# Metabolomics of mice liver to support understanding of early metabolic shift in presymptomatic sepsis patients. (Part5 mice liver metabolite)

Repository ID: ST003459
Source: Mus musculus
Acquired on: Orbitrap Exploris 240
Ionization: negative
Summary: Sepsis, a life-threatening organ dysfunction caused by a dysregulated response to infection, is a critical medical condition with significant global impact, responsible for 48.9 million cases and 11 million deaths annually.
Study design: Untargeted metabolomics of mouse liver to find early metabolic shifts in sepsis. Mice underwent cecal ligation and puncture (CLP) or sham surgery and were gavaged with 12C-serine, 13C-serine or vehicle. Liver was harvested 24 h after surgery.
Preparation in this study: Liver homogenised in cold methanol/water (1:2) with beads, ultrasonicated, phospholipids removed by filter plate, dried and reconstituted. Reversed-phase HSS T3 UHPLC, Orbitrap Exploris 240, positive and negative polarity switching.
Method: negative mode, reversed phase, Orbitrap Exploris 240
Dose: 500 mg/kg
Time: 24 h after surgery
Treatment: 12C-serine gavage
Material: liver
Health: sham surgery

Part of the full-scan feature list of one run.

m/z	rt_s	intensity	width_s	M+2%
123.902	196	1.7e5	25	-
657.716	196	4.2e4	67	-
455.758	196	4.1e4	83	-
453.786	198	6.5e4	81	-
484.789	198	3.8e4	52	-
511.793	199	1.5e5	93	-
656.715	199	1.2e5	80	-
276.102	200	4.7e4	5	-
455.787	201	3.9e4	82	-
249.091	202	1.4e5	5	-
117.929	202	3.8e4	63	-
173.987	204	5.6e4	5	-
129.867	205	1.6e5	111	-
189.871	205	1.3e5	110	-
293.885	205	1.1e5	69	-
179.936	205	1.5e5	123	-
145.941	205	5.1e4	7	-
187.874	207	2.0e5	111	-
439.096	207	5.4e4	6	-
285.853	207	5.4e4	20	-
295.882	207	4.3e4	69	-
244.130	209	9.5e4	5	-
195.907	211	3.7e4	60	-
199.899	212	2.0e5	120	-
352.853	212	7.8e4	82	-
242.887	212	7.1e4	69	-
203.104	212	4.2e4	5	-
173.093	213	2.3e5	5	-
461.795	214	3.7e4	21	-
496.790	217	5.4e4	92	-
116.929	217	2.5e5	13	-
240.872	217	5.0e4	99	-
500.785	217	4.8e4	70	-
188.056	217	4.5e4	5	-
315.864	217	3.9e4	112	-
213.873	218	1.1e5	110	-
611.718	223	3.8e4	81	-
554.123	224	1.3e5	7	10
102.934	224	7.2e4	8	-
155.910	224	5.5e4	70	-
145.941	226	4.6e4	17	-
116.929	227	2.4e5	5	-
244.130	227	2.2e5	5	-
165.005	227	4.6e4	5	-
219.863	227	1.9e5	109	-
275.919	227	9.7e4	70	-
167.021	227	7.1e4	5	-
123.902	228	1.7e5	36	-
153.913	228	1.7e5	111	-
102.934	228	7.9e4	51	-
133.907	229	1.2e5	63	-
276.018	230	1.0e5	4	-
433.948	230	4.5e4	4	-
213.918	230	3.8e4	8	-
342.997	230	8.7e4	4	-
264.981	230	8.3e4	4	-
596.882	230	7.7e4	4	-
254.952	230	5.5e4	4	-
360.099	230	5.1e4	3	-
389.003	230	5.0e4	4	-
339.838	230	4.5e4	6	-
231.020	230	3.9e4	4	-
421.948	230	3.9e4	4	-
498.785	236	5.4e4	82	-
512.794	236	3.9e4	90	-
119.908	236	5.0e4	6	-
355.124	236	4.0e4	5	-
230.115	236	3.9e4	5	-
116.929	237	2.5e5	16	-
136.902	237	4.9e4	81	-
309.856	238	4.7e4	111	-
163.941	239	2.3e5	131	-
465.787	239	1.2e5	91	-
494.790	239	7.6e4	90	-
145.941	239	5.8e4	7	-
205.936	239	5.7e4	122	-
98.907	239	4.7e4	10	-
304.869	240	2.0e5	149	-
104.929	240	3.8e4	138	-
283.077	241	6.4e4	4	-
213.918	241	5.3e4	6	-
286.081	242	2.6e5	4	12
275.044	242	2.5e5	4	-
426.230	242	2.5e5	3	-
353.060	242	1.9e5	4	-
331.078	242	1.6e5	4	-
241.083	242	1.5e5	4	-
494.218	242	1.4e5	3	-
444.011	242	1.2e5	4	-
399.066	242	1.2e5	4	-
379.218	242	1.1e5	4	-
128.878	242	1.1e5	6	-
606.944	242	1.1e5	6	13
276.052	242	1.0e5	3	-
265.015	242	9.0e4	4	-
187.109	242	8.4e4	5	-
277.041	242	8.2e4	4	-
298.050	242	7.0e4	4	-
294.088	242	6.6e4	4	-
336.235	242	6.3e4	3	-
